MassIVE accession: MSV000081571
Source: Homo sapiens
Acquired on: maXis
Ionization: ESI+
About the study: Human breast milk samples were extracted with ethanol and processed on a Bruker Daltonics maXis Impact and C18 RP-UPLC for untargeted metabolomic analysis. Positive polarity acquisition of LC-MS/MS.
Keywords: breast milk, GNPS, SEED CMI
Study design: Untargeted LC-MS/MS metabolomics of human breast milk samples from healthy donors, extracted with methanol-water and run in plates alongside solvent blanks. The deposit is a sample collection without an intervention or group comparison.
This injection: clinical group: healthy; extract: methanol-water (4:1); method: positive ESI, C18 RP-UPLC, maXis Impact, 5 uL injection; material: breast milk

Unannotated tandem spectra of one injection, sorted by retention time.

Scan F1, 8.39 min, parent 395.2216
TALL (>50%): 174.9893,189.0045
MEDIUM (15-50%): 203.0194,185.0145,116.9728,157.0153,145.0153,148.9636,177.0043,190.9987,131.0013,199.0235,367.2002,118.9801,170.9971,217.0414,213.0423
SHORT (<15%): 158.9956

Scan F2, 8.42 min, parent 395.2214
TALL (>50%): 174.9908,189.0051
MEDIUM (15-50%): 170.9952,213.0412,203.0243,162.9893,173.0116,130.9989,209.0826,177.0103,116.9867,153.0199,176.9864,185.0435,181.0517,187.0267,367.1988,191.0233

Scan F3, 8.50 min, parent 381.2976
TALL (>50%): 189.0056,185.0110,174.9910,170.9941
MEDIUM (15-50%): 199.0248,203.0207,131.0001,167.0349,191.0007,149.0107,132.9964,140.9862,176.9852,195.0694,156.9808,172.9924,157.0152,181.0503

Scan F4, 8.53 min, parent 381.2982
TALL (>50%): 189.0057,185.0100,174.9921,203.0224,170.9959
MEDIUM (15-50%): 199.0276,131.0004,181.0531,191.0004,195.0680,167.0362,176.9857,187.0063,149.0128,205.0161,132.9948,253.0731,145.0141

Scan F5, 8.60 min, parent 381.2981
TALL (>50%): 189.0072,174.9897
MEDIUM (15-50%): 185.0102,170.9956,381.3001,187.0063,131.0014,171.0319,203.0219,142.9990,181.0536,199.0282,149.0096,191.0019,195.0653,211.0275,161.0117,157.0229

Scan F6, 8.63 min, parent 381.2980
TALL (>50%): 189.0069,185.0088,174.9895,203.0218
MEDIUM (15-50%): 191.0031,199.0262,187.0060,181.0530,142.9999,170.9964,157.0175,149.0099,167.0372,176.9853,131.0016,151.0067,132.9966,169.0138

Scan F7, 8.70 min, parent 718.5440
TALL (>50%): 577.5201,578.5211
MEDIUM (15-50%): 184.0716,579.5223
SHORT (<15%): 313.2725,163.1445,282.2755,337.2710,265.2521,232.0550,419.2691,365.1082,135.1201,163.0663,121.1056,151.1437,384.2235,97.0657

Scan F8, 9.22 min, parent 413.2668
TALL (>50%): 413.2685
MEDIUM (15-50%): 301.1411,189.0144,184.0754
SHORT (<15%): 281.2965,109.1004,319.1487,217.0651,243.8762,158.9940,185.0772,324.8242,234.0420,193.0301

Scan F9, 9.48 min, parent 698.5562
TALL (>50%): 262.2545,184.0723
SHORT (<15%): 250.2597,638.4480,280.2673,263.2542,514.4588,475.2859,109.0661,639.4435,281.2686,649.4059,502.3206,681.5370,571.2426,303.0342,359.2165,309.3299

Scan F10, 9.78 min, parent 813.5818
TALL (>50%): 184.0734
MEDIUM (15-50%): 389.2568,621.4238,447.2975,505.3333,390.2556,117.0869,679.4578,677.4550,621.3973,795.5483,563.3890
SHORT (<15%): 215.1626,622.4220,157.1215,737.4970,176.1316,479.3659

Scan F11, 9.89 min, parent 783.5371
TALL (>50%): 184.0730
MEDIUM (15-50%): 417.2427,475.2875,87.0433
SHORT (<15%): 649.4212,534.3355,533.3251,157.1177,650.4199,359.2057,115.0739,705.4349,203.1256,735.4285,591.3748,233.1788,765.5615,477.3235

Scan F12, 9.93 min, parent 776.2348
TALL (>50%): 355.0727,299.0647
MEDIUM (15-50%): 223.0628,356.0711,357.0660,359.0260,429.0861,373.0816,300.0650,371.0994
SHORT (<15%): 430.0936,341.0204,281.0482,285.0064,266.9982,360.0307,431.0967,167.0574

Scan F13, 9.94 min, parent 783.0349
TALL (>50%): 184.0735
MEDIUM (15-50%): 175.1361,533.3195,475.2860,117.0920
SHORT (<15%): 591.3783,359.0552,781.1900,115.0741,200.1176,357.0705,358.0722,223.0717,649.4142,204.1292,374.0985,125.0010,260.1617

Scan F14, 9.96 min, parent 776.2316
TALL (>50%): 355.0695,299.0624
MEDIUM (15-50%): 359.0292,223.0629,429.0898,371.1035,356.0690,303.0193,225.0424
SHORT (<15%): 360.0301,281.0499,285.0139,341.0202,297.0822,445.1154,300.0663,372.1007,373.0758

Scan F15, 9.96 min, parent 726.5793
TALL (>50%): 262.2536
MEDIUM (15-50%): 263.2496,280.2678,339.2878
SHORT (<15%): 337.2692,546.5278,264.2695,547.5308,390.2710,708.5764,338.2730,664.4590,250.2582,529.5164,585.5298,95.0862,586.5128,709.5688

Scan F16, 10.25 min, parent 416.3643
TALL (>50%): 151.0751
MEDIUM (15-50%): 191.1081,416.3635,150.0668
SHORT (<15%): 152.0787,177.0909,192.1108,205.1205,123.0791,137.0590

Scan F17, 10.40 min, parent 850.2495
TALL (>50%): 355.0694,299.0613
MEDIUM (15-50%): 359.0235,285.0103,225.0429,356.0719,223.0612,373.0952,167.0534,300.0602,429.0992,371.1010
SHORT (<15%): 281.0501,360.0349,415.0355,303.0105,150.0426,267.0016

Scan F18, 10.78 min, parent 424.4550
TALL (>50%): 424.4514
SHORT (<15%): 200.2035,172.1693,149.0156,228.2341,256.2676,117.9609,199.0213,217.0181,102.0920,115.9610,340.3558,162.9846,422.1883,257.2699,223.0099,255.2312,147.0095
